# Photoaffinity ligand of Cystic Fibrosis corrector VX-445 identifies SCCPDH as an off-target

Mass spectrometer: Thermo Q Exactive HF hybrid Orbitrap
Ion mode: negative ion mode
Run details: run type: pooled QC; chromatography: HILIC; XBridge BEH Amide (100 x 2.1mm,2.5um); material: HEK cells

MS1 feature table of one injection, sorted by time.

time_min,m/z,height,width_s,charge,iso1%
1.25,450.043,3.0e4,6,-,-
1.25,134.894,2.7e4,5,-,-
1.25,477.198,2.7e4,5,-,-
1.26,435.187,1.8e5,5,-,-
1.26,361.063,1.2e5,4,1,20
1.26,213.149,6.6e4,5,-,-
1.26,253.144,6.5e4,4,-,-
1.26,508.030,5.8e4,8,-,-
1.26,611.293,4.9e4,4,-,-
1.26,283.080,4.7e4,4,-,-
1.26,249.149,4.1e4,4,-,-
1.26,475.218,4.0e4,7,-,-
1.26,255.822,4.0e4,6,-,-
1.26,295.068,3.9e4,4,-,-
1.26,377.022,3.6e4,10,-,-
1.26,565.250,3.3e4,3,-,-
1.26,317.054,3.3e4,4,-,-
1.26,535.240,2.9e4,6,-,-
1.26,244.985,2.8e4,13,-,-
1.26,493.265,2.7e4,5,-,-
1.26,327.180,9.8e4,4,-,-
1.26,451.023,6.9e4,10,-,-
1.26,353.200,5.7e4,4,-,-
1.26,685.330,3.5e4,4,-,-
1.26,593.282,2.8e4,3,-,-
1.26,300.043,2.4e4,3,-,-
1.27,537.255,1.1e5,6,1,29
1.27,449.043,1.1e5,7,-,-
1.27,391.056,4.9e4,4,-,-
1.27,209.154,3.5e4,3,-,-
1.27,451.182,3.3e4,8,-,-
1.27,269.176,3.2e4,3,-,-
1.27,257.176,3.1e4,6,-,-
1.27,525.041,2.7e4,9,-,-
1.27,498.028,2.6e4,4,-,-
1.27,463.219,1.8e5,5,-,-
1.27,521.260,8.2e4,6,-,-
1.27,389.182,6.8e4,8,-,-
1.27,435.223,5.3e4,6,-,-
1.27,465.198,5.1e4,4,-,-
1.27,152.035,4.9e4,3,-,-
1.27,144.923,4.8e4,61,-,-
1.27,491.214,4.6e4,7,-,-
1.27,454.052,3.9e4,5,-,-
1.27,168.999,3.4e4,5,-,-
1.27,397.226,3.0e4,5,-,-
1.27,549.256,2.9e4,6,-,-
1.27,271.013,2.8e4,4,-,-
1.27,255.160,2.7e4,4,-,-
1.27,294.179,2.7e4,3,-,-
1.27,669.335,2.5e4,4,-,-
1.27,343.213,2.4e4,3,-,-
1.27,197.807,1.3e5,6,-,-
1.27,447.224,8.8e4,5,-,-
1.27,509.224,7.0e4,6,-,-
1.27,199.805,6.4e4,6,-,-
1.27,313.238,5.4e4,5,-,-
1.27,168.030,5.0e4,3,-,-
1.27,167.836,4.9e4,7,-,-
1.27,257.819,4.4e4,6,-,-
1.27,509.260,4.1e4,7,-,-
1.27,451.219,4.1e4,6,-,-
1.27,309.170,3.1e4,2,-,-
1.27,243.196,3.0e4,3,-,-
1.27,437.203,2.9e4,9,-,-
1.27,230.986,2.8e4,6,-,-
1.27,287.186,2.8e4,3,-,-
1.27,433.171,2.8e4,5,-,-
1.27,505.229,2.7e4,8,-,-
1.27,270.171,2.6e4,3,-,-
1.28,241.144,6.0e4,4,-,-
1.28,403.197,5.7e4,9,-,-
1.28,449.203,4.9e4,6,-,-
1.28,423.187,4.6e4,5,-,-
1.28,180.989,4.3e4,21,-,-
1.28,505.266,4.2e4,5,-,-
1.28,427.032,3.9e4,4,-,-
1.28,451.039,3.7e4,13,-,-
1.28,453.019,3.7e4,16,-,-
1.28,436.190,3.7e4,6,-,-
1.28,302.005,3.5e4,6,-,-
1.28,483.008,3.4e4,62,-,-
1.28,419.229,2.5e4,4,-,-
1.28,437.061,1.2e5,4,1,24
1.28,195.810,1.0e5,7,-,-
1.28,285.207,8.1e4,4,-,-
1.28,405.177,3.4e4,12,-,-
1.28,595.298,3.3e4,8,-,-
1.28,461.203,3.2e4,8,-,-
1.28,315.137,3.1e4,3,-,-
1.28,447.187,3.0e4,11,-,-
1.28,193.086,2.8e4,6,-,-
1.28,461.239,2.8e4,9,-,-
1.28,503.015,2.8e4,2,-,-
1.28,579.303,2.6e4,5,-,-
1.29,113.060,5.3e4,10,-,-
1.29,347.011,5.0e4,4,-,-
1.29,239.092,5.0e4,8,-,-
1.29,315.181,3.7e4,5,-,-
1.29,271.192,3.5e4,5,-,-
